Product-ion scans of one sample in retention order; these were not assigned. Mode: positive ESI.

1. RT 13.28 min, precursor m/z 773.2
374.0 10
375.0 11
376.1 2
528.2 4
545.1 32
546.1 85
547.1 11
560.1 3
740.3 100
741.4 21
754.3 12
755.4 3

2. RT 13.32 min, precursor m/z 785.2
374.0 8
559.0 53
748.9 3
752.8 15
753.5 100
767.2 7

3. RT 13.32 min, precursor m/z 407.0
270.9 14
272.3 11
307.0 15
335.2 12
350.3 11
356.1 24
356.9 36
368.9 12
369.6 17
371.2 59
384.5 14
389.0 100
397.8 23
401.8 11

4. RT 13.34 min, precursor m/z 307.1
149.1 6
181.0 8
193.1 5
201.1 10
235.1 5
247.3 5
252.9 11
268.6 4
271.2 21
275.0 7
279.3 4
289.2 100
292.5 4
300.8 7

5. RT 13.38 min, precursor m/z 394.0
138.0 9
170.0 58
187.9 81
188.9 9
204.8 41
205.9 10
227.0 16
361.3 50
368.3 77
369.4 10
377.4 100
378.3 10
384.1 57
384.9 34

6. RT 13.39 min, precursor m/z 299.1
135.0 18
157.0 45
161.0 25
171.0 24
182.9 10
195.0 9
199.1 58
213.9 11
216.9 100
238.7 18
252.9 75
254.3 11
280.5 12
281.1 96

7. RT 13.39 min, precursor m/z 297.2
171.0 23
199.1 82
200.1 16
205.1 29
217.1 89
222.9 20
227.2 20
236.9 19
241.1 15
250.9 51
255.0 21
261.0 17
279.2 100
288.4 16

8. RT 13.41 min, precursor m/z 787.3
374.0 8
375.1 9
559.2 37
560.1 93
561.1 16
659.1 3
754.3 100
755.3 24

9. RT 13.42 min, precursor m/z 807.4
547.5 15
548.5 6
549.3 14
550.3 6
581.4 13
685.4 10
690.3 49
691.4 17
701.4 10
722.5 6
749.3 100
750.3 41
775.4 10
776.4 5

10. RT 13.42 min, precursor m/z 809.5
547.7 9
548.5 10
549.3 7
550.3 15
582.3 12
686.5 9
690.6 14
691.4 48
692.4 15
702.4 7
749.6 25
750.4 100
751.4 36
776.5 13

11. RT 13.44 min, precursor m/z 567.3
227.0 13
229.1 8
359.3 15
420.4 32
427.2 29
454.0 9
459.2 20
467.4 10
469.5 16
483.1 20
523.5 14
535.3 31
536.4 38
550.0 100

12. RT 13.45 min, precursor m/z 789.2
375.0 4
376.0 7
377.0 6
559.4 4
560.4 16
561.3 54
562.2 62
563.2 4
754.3 3
755.4 9
756.3 100
757.5 10

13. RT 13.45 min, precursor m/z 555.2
188.0 13
204.8 9
283.7 10
356.2 8
362.0 8
413.6 14
464.1 11
496.2 100
508.8 8
509.4 10
522.4 17
523.2 18
526.6 9
537.4 20

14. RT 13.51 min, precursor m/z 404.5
140.9 22
161.0 17
197.1 22
204.2 42
214.7 24
227.0 100
232.0 10
234.8 33
287.2 64
288.6 25
369.2 52
377.9 10
380.7 38
386.1 68

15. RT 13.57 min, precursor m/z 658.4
188.0 6
205.0 4
459.4 19
491.0 4
496.2 4
541.3 3
549.3 5
555.3 92
556.3 4
559.2 9
576.1 3
626.2 100
627.3 9
640.2 8

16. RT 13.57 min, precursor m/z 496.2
176.0 5
188.0 4
204.9 4
208.1 6
223.1 3
260.1 25
292.1 47
293.1 3
327.2 3
356.2 5
446.0 4
464.1 100
465.1 3
469.0 5

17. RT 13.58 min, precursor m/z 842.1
399.0 75
481.2 38
552.3 44
579.2 51
582.7 33
615.4 37
724.5 34
729.2 34
782.6 38
792.0 34
806.0 68
820.1 35
823.2 100
823.9 35

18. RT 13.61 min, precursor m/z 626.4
418.2 5
427.3 15
501.0 10
502.2 4
523.2 3
527.6 4
555.3 100
582.4 5
584.1 14
594.2 11
595.2 5
608.2 9
609.7 7
611.4 6

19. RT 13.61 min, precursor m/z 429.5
144.9 10
276.1 6
279.9 6
315.5 10
318.0 8
328.2 9
330.1 6
347.3 100
348.1 9
349.2 47
350.0 7
373.1 6
391.3 10
393.3 14

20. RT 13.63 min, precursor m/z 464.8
234.5 9
259.4 18
260.1 48
261.1 11
347.2 20
349.2 20
383.2 30
384.2 11
385.1 13
427.0 40
427.9 29
429.1 100
446.1 22
447.2 13

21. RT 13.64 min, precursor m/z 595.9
311.4 26
399.3 14
414.4 71
415.3 12
481.2 32
494.0 28
526.0 16
539.3 11
550.0 100
552.6 32
559.2 30
563.6 44
569.0 45
578.4 89

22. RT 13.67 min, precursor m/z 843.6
429.5 6
627.4 13
643.2 7
745.4 6
746.2 5
762.9 14
764.4 12
770.8 9
783.4 5
798.9 17
807.4 100
810.3 5
824.4 45
825.2 24

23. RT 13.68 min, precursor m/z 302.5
141.1 51
173.0 46
174.9 31
232.2 84
233.0 32
243.6 77
244.3 100
247.1 58
259.1 42
261.3 49
273.2 74
284.4 52
285.2 90
302.6 37

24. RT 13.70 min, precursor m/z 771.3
359.2 2
360.1 7
373.5 2
374.1 6
527.0 4
543.1 3
544.2 7
545.2 27
559.2 46
658.2 4
738.5 29
739.4 100
753.3 8

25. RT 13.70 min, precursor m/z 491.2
157.0 10
205.1 5
257.1 41
311.2 5
321.1 5
331.3 2
355.1 4
357.1 31
373.1 44
375.3 13
391.1 100
455.0 7
461.5 7
473.1 14

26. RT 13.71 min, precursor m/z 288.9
145.1 29
174.8 78
176.9 54
209.5 52
212.1 43
217.1 40
225.0 56
228.8 29
230.2 72
233.0 50
235.6 36
245.4 68
253.1 37
271.2 100

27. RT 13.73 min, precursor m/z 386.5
124.0 9
170.2 10
186.0 7
187.9 54
188.8 9
204.8 69
206.0 10
212.9 7
226.9 10
326.2 7
354.3 21
357.1 8
368.6 7
370.4 100

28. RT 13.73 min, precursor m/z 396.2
169.9 24
171.1 13
187.8 16
190.1 27
191.1 25
206.9 17
207.9 11
227.0 12
363.4 100
364.3 19
378.4 56
379.1 59
379.8 75
386.5 29

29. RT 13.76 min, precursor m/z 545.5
205.0 100
274.2 16
360.1 25
391.2 19
427.2 22
428.2 46
446.3 18
462.8 32
465.1 19
487.3 72
488.2 47
527.2 88
528.3 19
529.7 18

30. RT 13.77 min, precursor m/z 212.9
85.0 8
128.7 39
139.1 10
142.9 48
157.1 100
164.9 9
167.5 6
171.1 86
179.8 7
184.9 86
186.7 10
194.9 68
198.4 12
200.9 8

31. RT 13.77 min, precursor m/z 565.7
365.4 30
403.2 36
437.6 25
441.1 40
443.1 28
447.2 24
478.2 49
482.7 35
483.6 22
507.2 23
521.5 20
529.1 26
547.6 100
548.7 28

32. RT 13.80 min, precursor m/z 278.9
105.1 28
150.9 33
156.1 32
157.1 70
161.4 27
163.1 25
173.1 40
198.1 19
199.2 100
201.3 28
243.2 19
251.5 66
260.9 42
272.5 40

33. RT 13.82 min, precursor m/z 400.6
169.9 68
171.1 19
187.9 74
188.9 18
190.1 12
204.9 29
206.1 13
241.0 33
368.2 100
369.3 18
383.1 9
384.1 85
384.9 75
391.7 19

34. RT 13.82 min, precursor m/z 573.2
257.4 36
272.2 36
380.4 44
396.2 61
412.6 35
471.9 79
474.4 98
481.1 39
493.0 38
494.7 35
513.0 53
554.5 100
555.3 76
556.5 43

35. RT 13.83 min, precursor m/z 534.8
373.2 13
418.0 39
419.2 49
461.3 20
463.0 38
476.5 34
497.2 39
499.1 100
502.4 59
503.6 14
507.7 21
516.4 72
517.5 40
520.8 13

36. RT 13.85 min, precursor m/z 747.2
549.2 17
581.3 10
585.4 8
621.6 7
639.0 15
642.5 9
657.1 51
675.2 75
693.2 74
710.7 39
711.3 33
714.5 16
728.3 31
729.3 100

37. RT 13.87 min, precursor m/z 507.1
319.1 4
347.0 9
349.2 2
362.2 2
373.2 12
407.1 12
427.0 2
447.3 10
448.1 100
462.2 6
474.2 5
475.1 7
488.5 3
489.2 6

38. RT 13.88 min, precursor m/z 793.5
533.3 35
549.2 36
550.4 17
581.3 34
671.4 22
676.4 26
680.4 16
687.4 18
690.3 17
708.5 21
735.4 100
736.4 31
761.4 25
775.1 16

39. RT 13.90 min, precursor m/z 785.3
374.1 10
559.1 97
658.3 2
753.4 100

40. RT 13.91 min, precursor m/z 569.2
306.5 3
336.5 3
360.0 3
374.4 3
439.1 19
489.3 18
506.7 4
509.3 4
524.5 3
530.0 4
536.1 6
537.3 3
551.5 24
552.2 100

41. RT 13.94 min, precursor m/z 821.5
549.3 20
561.4 16
581.3 16
699.5 11
704.3 59
705.4 10
715.4 11
722.4 8
736.5 8
749.4 15
762.8 22
763.4 100
764.4 29
789.4 14

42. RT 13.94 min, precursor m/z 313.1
188.0 100
197.3 12
204.9 60
211.4 9
217.2 14
270.9 20
281.0 10
281.9 10
285.0 14
293.0 10
295.4 16
296.3 18
306.4 15
312.9 10

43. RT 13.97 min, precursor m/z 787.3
374.0 8
375.0 8
559.1 38
560.1 83
561.2 17
659.2 2
754.3 100
755.4 25

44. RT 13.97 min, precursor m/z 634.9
383.3 30
412.2 24
422.6 23
462.8 22
521.5 24
554.8 30
556.3 31
559.2 32
575.2 36
599.2 22
603.1 37
616.1 100
616.9 33
625.7 75

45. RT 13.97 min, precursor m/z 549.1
364.3 27
396.2 51
479.4 41
488.9 21
492.2 100
511.1 20
512.9 45
517.2 27
518.3 40
530.7 48
531.5 20
532.2 19
537.3 22
540.7 26

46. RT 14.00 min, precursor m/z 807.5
547.5 15
549.3 20
550.4 7
581.3 17
685.4 12
690.4 56
691.5 18
701.3 11
708.4 9
722.5 7
748.7 14
749.4 100
750.4 48
775.4 14

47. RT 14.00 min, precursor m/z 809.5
547.4 7
548.4 13
549.4 9
550.3 17
582.3 11
690.5 14
691.4 48
692.4 17
702.4 8
749.6 25
750.4 100
751.4 39
752.4 9
776.3 15

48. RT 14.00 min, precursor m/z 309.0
142.0 7
165.0 9
184.9 6
193.1 41
249.4 8
253.1 6
259.8 8
271.4 5
273.2 16
277.2 68
278.8 13
289.6 4
291.1 100
292.3 6

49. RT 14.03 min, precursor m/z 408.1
142.7 16
167.1 13
252.2 23
268.1 14
283.8 15
295.3 15
305.6 20
372.0 24
372.6 19
376.2 85
378.2 16
380.9 26
390.3 100
398.8 30

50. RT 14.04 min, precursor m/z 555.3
188.6 25
421.1 100
427.1 28
494.9 31
495.6 38
508.1 45
509.1 25
519.1 39
522.8 33
527.3 28
533.5 25
536.6 29
537.5 38
543.0 23

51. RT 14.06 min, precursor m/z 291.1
90.8 5
153.0 5
157.0 23
159.0 7
173.1 6
174.9 42
177.0 8
184.9 7
189.0 13
227.1 11
237.2 5
245.2 10
255.1 36
273.1 100

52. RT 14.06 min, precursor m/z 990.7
386.8 19
413.0 35
479.3 22
759.3 27
763.8 33
790.0 16
790.8 29
861.2 95
900.9 56
932.1 18
933.1 21
972.4 100
973.1 33
973.7 20

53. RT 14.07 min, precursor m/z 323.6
132.6 46
146.0 35
146.9 58
159.1 39
188.2 35
225.1 71
241.1 100
249.3 48
291.1 55
293.7 81
294.9 81
304.9 77
307.2 48
323.3 50

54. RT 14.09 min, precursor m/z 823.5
550.3 20
562.4 16
582.3 20
691.4 26
704.6 12
705.4 48
706.4 16
749.5 19
750.4 60
751.4 22
763.6 25
764.4 100
765.4 37
790.4 22

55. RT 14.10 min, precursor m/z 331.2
206.9 2
219.2 6
233.1 5
249.0 10
259.1 50
299.1 3
313.1 100
330.8 3

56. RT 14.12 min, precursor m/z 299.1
129.0 13
171.0 26
183.1 13
185.0 34
199.2 23
211.1 14
221.1 28
225.2 23
237.1 24
239.2 36
253.1 18
257.2 18
263.1 75
281.2 100

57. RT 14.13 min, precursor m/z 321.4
133.0 48
145.6 33
146.3 24
193.1 47
228.2 35
229.2 32
238.9 31
240.2 84
285.2 28
287.2 97
289.2 43
303.3 100
304.2 40
306.5 25

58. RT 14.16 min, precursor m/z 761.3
517.3 3
599.4 5
617.3 8
634.6 2
635.3 21
653.1 42
671.1 61
689.1 65
707.1 70
725.1 84
743.1 100

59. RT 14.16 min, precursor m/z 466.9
235.0 3
317.0 6
346.9 3
349.2 29
385.1 45
386.0 3
387.0 18
429.0 35
430.2 13
431.1 100
434.3 8
448.2 9
449.2 3
457.4 4

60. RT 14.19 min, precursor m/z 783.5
653.4 7
670.8 3
671.4 30
672.5 5
721.4 4
739.5 19
740.6 8
747.5 13
751.3 9
765.5 100
766.5 38

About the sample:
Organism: Hyalidium penicilliforme
Mass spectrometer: LTQ Advantage Max spectrometer
Method: LTQ Advantage Max
Study: Cyanobacteria, Hyalidium penicilliforme
